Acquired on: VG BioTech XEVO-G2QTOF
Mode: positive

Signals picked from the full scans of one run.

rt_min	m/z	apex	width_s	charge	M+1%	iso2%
11.70	132.137	1.1e2	11	-	-	-
11.71	419.312	3.7e2	9	-	-	-
11.71	420.320	2.4e2	4	-	-	-
11.71	429.245	2.0e2	5	-	-	-
11.71	391.287	1.3e2	5	-	-	-
11.71	721.512	1.3e2	3	-	-	-
11.72	351.191	3.7e2	21	-	-	-
11.72	158.119	1.7e2	8	-	-	-
11.72	184.985	1.1e2	9	-	-	-
11.72	321.138	1.1e2	12	-	-	-
11.73	525.227	6.1e2	15	-	-	-
11.73	379.152	1.9e2	3	-	-	-
11.73	347.179	1.4e2	11	-	-	-
11.74	457.273	6.0e2	2	1	42	19
11.74	335.200	5.5e2	17	-	-	-
11.74	102.132	2.4e2	8	-	-	-
11.74	589.406	2.2e2	5	-	-	-
11.74	207.158	1.6e2	3	-	-	-
11.75	363.164	1.8e2	11	-	-	-
11.76	153.137	5.1e2	13	-	-	-
11.76	391.281	1.6e2	6	-	-	-
11.76	527.221	1.5e2	8	-	-	-
11.76	182.189	1.2e2	6	-	-	-
11.77	353.199	3.6e2	3	-	-	-
11.77	425.160	2.5e2	12	-	-	-
11.77	429.238	1.8e2	5	-	-	-
11.77	200.163	1.8e2	9	-	-	-
11.77	200.132	1.8e2	4	-	-	-
11.77	637.425	1.4e2	6	-	-	-
11.78	277.101	1.1e2	6	-	-	-
11.81	254.155	2.5e2	17	-	-	-
11.81	122.924	2.3e2	5	-	-	-
11.81	381.166	1.6e2	10	-	-	-
11.81	226.180	1.3e2	5	-	-	-
11.82	381.160	2.3e2	8	-	-	-
11.82	353.210	1.7e2	6	-	-	-
11.82	139.917	1.1e2	10	-	-	-
11.83	637.402	2.8e2	9	-	-	-
11.83	363.154	2.3e2	4	-	-	-
11.83	240.154	1.2e2	5	-	-	-
11.84	422.298	1.5e2	6	-	-	-
11.84	251.188	1.4e2	5	-	-	-
11.85	365.172	3.3e2	8	-	-	-
11.85	184.134	2.2e2	13	-	-	-
11.85	383.185	2.0e2	10	-	-	-
11.85	337.221	1.8e2	7	-	-	-
11.85	354.407	1.6e2	3	-	-	-
11.85	189.959	1.2e2	11	-	-	-
11.86	225.171	3.5e2	7	-	-	-
11.86	146.979	2.8e2	11	-	-	-
11.86	425.155	2.2e2	9	-	-	-
11.86	198.148	1.9e2	7	-	-	-
11.86	235.182	1.8e2	7	-	-	-
11.86	206.888	1.5e2	6	-	-	-
11.86	797.157	1.3e2	3	-	-	-
11.87	335.195	4.9e2	15	1	21	-
11.87	526.231	1.9e2	6	-	-	-
11.87	184.985	1.9e2	8	-	-	-
11.87	59.059	1.4e2	4	-	-	-
11.88	233.077	2.3e2	3	-	-	-
11.88	275.128	1.8e2	6	-	-	-
11.88	363.150	1.5e2	8	-	-	-
11.88	336.050	1.3e2	4	-	-	-
11.88	226.177	1.3e2	4	-	-	-
11.88	321.142	1.1e2	5	-	-	-
11.89	367.188	3.5e2	30	-	-	-
11.89	136.022	2.0e2	4	-	-	-
11.89	570.343	1.6e2	8	-	-	-
11.89	368.203	1.1e2	7	-	-	-
11.90	349.178	5.2e2	11	-	-	-
11.90	526.325	3.9e2	5	-	-	-
11.90	111.019	3.3e2	10	-	-	-
11.90	228.195	2.1e2	3	-	-	-
11.90	102.074	1.6e2	7	-	-	-
11.90	102.091	1.2e2	26	-	-	-
11.91	289.139	4.6e2	13	-	-	-
11.91	202.178	3.1e2	14	-	-	-
11.91	236.960	2.7e2	5	-	-	-
11.91	200.169	1.2e2	4	-	-	-
11.94	548.337	2.2e2	5	-	-	-
11.94	397.166	2.0e2	6	-	-	-
11.94	860.660	1.9e2	3	-	-	-
11.94	399.195	1.8e2	7	-	-	-
11.94	114.089	1.3e2	7	-	-	-
11.95	504.304	3.9e2	5	2	43	-
11.95	365.175	2.8e2	12	-	-	-
11.95	969.648	2.5e2	9	-	-	-
11.95	926.624	1.7e2	8	-	-	-
11.95	179.062	1.3e2	8	-	-	-
11.96	749.522	5.3e2	9	-	-	-
11.96	838.571	2.9e2	4	-	-	-
11.96	367.193	2.8e2	7	-	-	-
11.97	881.606	4.0e2	7	-	-	-
11.97	705.513	2.4e2	2	-	-	-
11.97	383.185	1.3e2	3	-	-	-
11.97	969.666	1.3e2	5	-	-	-
11.98	925.621	3.9e2	9	-	-	-
11.98	881.589	3.6e2	8	-	-	-
11.98	200.128	3.4e2	6	-	-	-
11.98	837.588	2.2e2	7	-	-	-
11.98	816.636	1.8e2	3	-	-	-
11.98	970.672	1.5e2	5	-	-	-
11.98	415.192	1.2e2	8	-	-	-
11.99	837.575	5.8e2	7	-	-	-
11.99	661.476	4.4e2	9	-	-	-
11.99	124.084	4.0e2	5	-	-	-
11.99	925.605	2.8e2	7	-	-	-
11.99	881.564	2.3e2	2	-	-	-
11.99	750.528	2.2e2	6	-	-	-
11.99	140.106	2.0e2	3	-	-	-
11.99	526.817	1.6e2	5	-	-	-
11.99	795.546	1.5e2	5	-	-	-
12.00	153.138	4.8e2	13	-	-	-
12.00	233.073	2.3e2	3	-	-	-
12.00	838.594	2.1e2	3	-	-	-
12.00	207.158	1.9e2	3	-	-	-
12.00	279.099	1.8e2	6	-	-	-
12.00	548.833	1.2e2	12	-	-	-
12.01	705.493	4.7e2	4	1	47	-
12.01	837.557	3.7e2	4	-	-	-
12.01	662.478	3.1e2	2	-	-	-
12.01	146.982	2.6e2	8	-	-	-
12.01	170.096	2.5e2	6	-	-	-
12.01	354.416	2.1e2	3	-	-	-
12.01	153.129	1.6e2	7	-	-	-
12.01	350.180	1.1e2	10	-	-	-
12.02	617.446	4.4e2	3	1	35	-
12.02	573.409	3.5e2	6	-	-	-
12.02	529.388	2.5e2	6	-	-	-
12.02	202.181	2.4e2	9	-	-	-
12.02	541.223	2.3e2	7	-	-	-
12.02	425.158	2.2e2	3	-	-	-
12.02	231.098	2.0e2	8	-	-	-
12.02	706.485	1.9e2	6	-	-	-
12.02	772.623	1.8e2	3	-	-	-
12.02	728.602	1.6e2	3	-	-	-
12.02	111.092	1.3e2	7	-	-	-
12.03	684.577	1.8e2	8	-	-	-
12.03	254.158	1.4e2	3	-	-	-
12.03	573.394	1.3e2	8	-	-	-
12.03	399.186	1.2e2	3	-	-	-
12.04	429.247	1.2e2	9	-	-	-
12.04	187.123	1.1e2	12	-	-	-
12.04	882.592	2.5e2	2	-	-	-
12.04	485.356	2.3e2	7	-	-	-
12.04	596.508	1.7e2	7	-	-	-
12.04	525.204	1.2e2	7	-	-	-
12.05	441.337	2.1e2	5	-	-	-
12.05	235.138	1.3e2	13	-	-	-
12.05	526.825	1.2e2	5	-	-	-
12.08	353.203	2.3e2	7	-	-	-
12.08	275.125	2.2e2	5	-	-	-
12.08	121.064	2.2e2	6	-	-	-
12.08	525.241	2.1e2	8	-	-	-
12.09	254.154	4.0e2	7	-	-	-
12.09	191.962	1.3e2	7	-	-	-
12.10	171.147	3.6e2	8	-	-	-
12.10	363.161	2.7e2	7	-	-	-
12.10	187.129	2.0e2	11	-	-	-
12.10	235.182	2.0e2	7	-	-	-
12.10	200.123	1.4e2	9	-	-	-
12.11	347.180	1.5e2	8	-	-	-
12.12	427.381	5.5e2	8	-	-	-
12.12	525.223	2.8e2	4	-	-	-
12.12	279.093	1.9e2	7	-	-	-
12.12	231.102	1.8e2	4	-	-	-
12.12	185.117	1.4e2	5	-	-	-
12.14	245.112	6.5e2	7	-	-	-
12.15	206.888	1.4e2	5	-	-	-
12.15	111.088	1.1e2	6	-	-	-
12.15	311.129	1.1e2	7	-	-	-
12.17	354.410	2.9e2	7	-	-	-
12.18	349.174	4.5e2	8	-	-	-
12.18	231.098	3.4e2	4	-	-	-
12.18	289.143	4.8e2	5	-	-	-
12.18	335.199	4.7e2	10	-	-	-
12.18	525.237	2.3e2	7	-	-	-
12.18	379.153	1.2e2	12	-	-	-
12.22	171.148	4.0e2	21	-	-	-
12.22	202.180	3.1e2	4	-	-	-
12.22	102.072	2.4e2	5	-	-	-
12.23	236.962	3.5e2	8	-	-	-
12.23	365.174	2.6e2	7	-	-	-
12.23	240.159	2.1e2	15	-	-	-
12.23	381.171	1.8e2	6	-	-	-
12.23	526.230	1.7e2	6	-	-	-
12.23	275.123	1.6e2	5	-	-	-
12.23	142.095	1.4e2	9	-	-	-
12.23	200.164	1.7e2	9	-	-	-
12.23	429.239	1.6e2	12	-	-	-
12.23	158.117	1.5e2	6	-	-	-
12.24	225.167	3.0e2	6	-	-	-
12.24	189.960	1.9e2	7	-	-	-
12.24	279.098	1.7e2	7	-	-	-
12.25	236.142	2.1e2	7	-	-	-
12.25	140.104	1.3e2	7	-	-	-
12.25	207.157	1.2e2	4	-	-	-
12.26	122.924	2.3e2	8	-	-	-
12.26	202.178	2.0e2	4	-	-	-
12.26	284.327	1.8e2	10	-	-	-
